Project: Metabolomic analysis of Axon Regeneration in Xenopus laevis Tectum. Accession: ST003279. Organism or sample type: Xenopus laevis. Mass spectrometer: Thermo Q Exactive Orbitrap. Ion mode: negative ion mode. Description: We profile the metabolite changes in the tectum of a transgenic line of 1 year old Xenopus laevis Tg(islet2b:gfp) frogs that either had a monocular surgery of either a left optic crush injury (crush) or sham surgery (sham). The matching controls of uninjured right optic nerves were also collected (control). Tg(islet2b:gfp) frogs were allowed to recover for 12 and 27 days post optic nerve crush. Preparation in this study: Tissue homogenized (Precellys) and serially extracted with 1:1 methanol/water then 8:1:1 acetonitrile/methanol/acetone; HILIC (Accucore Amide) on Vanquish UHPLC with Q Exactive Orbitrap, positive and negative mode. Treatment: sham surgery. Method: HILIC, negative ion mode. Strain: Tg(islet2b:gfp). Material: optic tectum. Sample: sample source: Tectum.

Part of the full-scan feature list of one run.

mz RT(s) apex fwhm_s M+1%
201.1222 160 3.3e3 10 -
172.0824 160 3.2e3 18 -
762.5089 160 3.1e3 21 40
192.9284 160 3.0e3 12 -
104.9527 160 2.9e3 14 -
190.0538 160 2.7e3 19 -
144.9225 160 2.7e3 5 -
182.0395 160 2.6e3 14 -
225.8970 160 2.6e3 8 -
790.5404 160 2.4e3 21 -
329.1316 160 2.3e3 38 -
279.0392 160 2.2e3 6 -
259.9632 160 2.0e3 5 -
264.1356 160 2.0e3 42 -
468.8972 160 1.9e3 9 -
144.8935 160 1.5e3 9 -
217.8654 160 1.2e3 8 -
254.9058 160 1.2e3 9 -
87.7282 161 1.7e3 24 -
189.8575 162 1.5e4 9 -
254.0803 162 6.3e3 12 -
170.8702 162 5.3e3 8 -
117.0183 162 3.7e3 16 -
145.9488 162 2.7e3 22 -
206.7889 162 2.2e3 13 -
126.9040 162 1.9e3 29 -
368.0843 162 1.6e3 12 -
131.0345 162 1.1e3 10 -
148.9517 163 5.5e3 4 -
87.7304 164 1.7e3 41 -
82.9707 166 3.3e4 8 -
200.1189 166 3.1e4 9 -
171.0072 166 2.5e4 5 7
68.9944 166 2.4e4 12 -
391.1893 166 2.0e4 9 20
173.0844 166 1.8e4 4 11
328.1282 166 1.7e4 9 -
139.0010 166 1.7e4 10 -
381.1604 166 1.6e4 5 25
231.9315 166 1.4e4 5 -
186.0014 166 1.4e4 5 -
144.9909 166 1.3e4 18 -
386.0750 166 1.2e4 9 14
203.7987 166 1.2e4 9 -
300.0969 166 1.0e4 8 -
260.1407 166 8.8e3 8 -
345.1836 166 8.1e3 9 31
206.0125 166 7.6e3 9 -
314.1126 166 7.3e3 22 -
277.1309 166 6.8e3 6 -
203.0183 166 6.4e3 7 -
249.0994 166 6.3e3 8 -
114.0163 166 5.8e3 8 -
298.9432 166 5.6e3 19 -
231.0709 166 5.3e3 12 -
118.0036 166 5.1e3 32 -
218.8169 166 5.1e3 5 -
105.9593 166 5.0e3 15 -
246.1249 166 4.9e3 9 -
222.0802 166 4.7e3 9 -
245.7524 166 4.6e3 9 -
110.9989 166 4.5e3 15 -
265.1481 166 3.7e3 17 -
252.0143 166 3.6e3 4 -
232.9295 166 3.4e3 16 -
408.1794 166 3.1e3 7 -
218.9924 166 3.1e3 19 -
209.0613 166 3.0e3 25 -
121.0033 166 3.0e3 9 -
288.0876 166 2.7e3 18 -
115.0026 166 2.7e3 7 -
318.0874 166 2.7e3 19 -
221.8522 166 2.5e3 18 -
219.1065 166 2.4e3 9 -
594.3227 166 2.3e3 18 -
169.9281 166 2.2e3 23 -
252.1088 166 2.1e3 7 -
433.2361 166 1.8e3 12 -
91.8757 166 1.6e3 14 -
222.8111 166 1.4e3 17 -
296.9816 166 1.2e3 15 -
136.8621 167 3.1e4 5 -
181.0361 167 3.0e4 5 -
207.8364 167 2.7e4 5 -
205.8393 167 2.6e4 5 -
248.9606 167 2.6e4 4 -
187.8605 167 2.0e4 4 -
190.9279 167 2.0e4 4 -
196.8109 167 1.9e4 6 -
189.8576 167 1.2e4 5 -
316.9481 167 1.1e4 4 -
155.8733 167 1.0e4 9 -
259.8164 167 1.0e4 5 -
325.1847 167 9.5e3 4 -
209.8335 167 8.4e3 4 -
196.9465 167 8.1e3 4 -
180.8990 167 7.7e3 4 -
176.8167 167 6.6e3 4 -
170.8702 167 6.5e3 7 -
311.1690 167 6.4e3 4 -
167.9310 167 6.3e3 5 -
332.9223 167 6.3e3 10 -
264.9348 167 6.2e3 4 -
189.9310 167 6.2e3 5 -
224.8267 167 5.9e3 5 -
250.1117 167 5.7e3 17 -
138.8592 167 5.7e3 4 -
263.1152 167 5.1e3 19 -
271.0065 167 4.9e3 14 -
119.9459 167 4.9e3 4 -
236.0959 167 4.6e3 9 -
384.9358 167 4.5e3 5 -
228.9940 167 4.3e3 9 -
418.0813 167 4.2e3 26 -
188.8970 167 3.9e3 4 -
339.2001 167 3.9e3 6 -
157.8717 167 3.3e3 7 -
297.1533 167 2.7e3 15 -
452.9232 167 2.5e3 16 -
150.9407 167 2.5e3 7 -
219.0904 167 2.4e3 26 -
127.0002 167 1.6e3 9 -
94.9642 167 1.3e3 4 -
164.0040 168 9.6e3 3 -
419.2206 168 1.2e3 8 -
336.0781 169 1.1e4 21 -
87.7296 169 2.0e3 31 -
131.9892 169 1.7e3 16 -
315.1160 169 1.5e3 12 -
353.0763 170 2.6e3 14 -
137.0082 171 3.3e4 4 -
84.9499 171 3.3e4 3 -
186.1031 171 2.8e4 5 -
196.8109 171 2.1e4 4 -
136.8610 171 1.6e4 4 -
200.8050 171 1.5e4 22 -
180.8990 171 1.0e4 5 -
112.9824 171 8.8e3 12 -
173.0043 171 8.6e3 5 -
93.0067 171 8.5e3 4 -
123.9010 171 6.5e3 8 -
298.0966 171 5.8e3 5 -
153.9913 171 5.7e3 29 -
259.0501 171 5.0e3 4 -
220.8140 171 4.6e3 4 -
284.0810 171 3.3e3 16 -
436.0717 171 1.5e3 22 -
194.9881 172 1.0e4 28 -
84.9894 172 7.1e3 12 -
208.9875 172 4.1e3 25 -
248.9734 172 1.5e3 21 -
87.7313 172 1.4e3 15 -
112.9720 172 1.3e3 34 -
224.9826 173 6.7e3 14 -
118.9914 173 1.3e3 13 -
352.0729 174 1.7e4 14 -
196.8109 177 1.9e4 5 -
209.8335 177 1.5e4 12 -
137.0081 177 1.2e4 4 -
129.9747 177 9.0e3 4 -
300.0968 177 6.7e3 6 -
197.8129 177 6.0e3 12 -
218.8170 177 4.4e3 10 -
162.9021 177 4.1e3 15 -
157.8713 177 3.4e3 5 -
161.8491 177 3.1e3 22 -
130.9556 177 2.9e3 8 -
124.9233 177 1.5e3 5 -
187.8605 179 3.2e4 4 -
128.9586 179 2.8e4 4 -
180.9725 179 2.5e4 6 -
190.9279 179 2.2e4 5 -
189.8575 179 2.0e4 10 -
181.0361 179 1.7e4 7 -
171.0072 179 1.3e4 6 -
259.8164 179 1.3e4 10 -
218.1031 179 1.1e4 12 -
158.8459 179 9.4e3 15 -
264.9347 179 7.1e3 4 -
146.9651 179 6.7e3 15 -
166.8325 179 6.4e3 6 -
221.8522 179 5.8e3 16 -
167.9310 179 5.8e3 12 -
173.0043 179 5.5e3 7 -
148.9517 179 5.3e3 15 -
126.9349 179 5.2e3 21 -
384.9359 179 5.2e3 4 -
191.8546 179 5.0e3 13 -
172.0922 179 5.0e3 14 -
119.9459 179 4.9e3 10 -
188.8970 179 4.7e3 6 -
177.8442 179 3.9e3 7 -
382.1638 179 3.9e3 16 -
302.0653 179 3.9e3 6 -
179.9022 179 3.6e3 10 -
190.8941 179 3.4e3 5 -
179.8414 179 3.2e3 7 -
157.8623 179 2.9e3 9 -
238.9316 179 2.8e3 21 -
288.0880 179 2.7e3 15 -
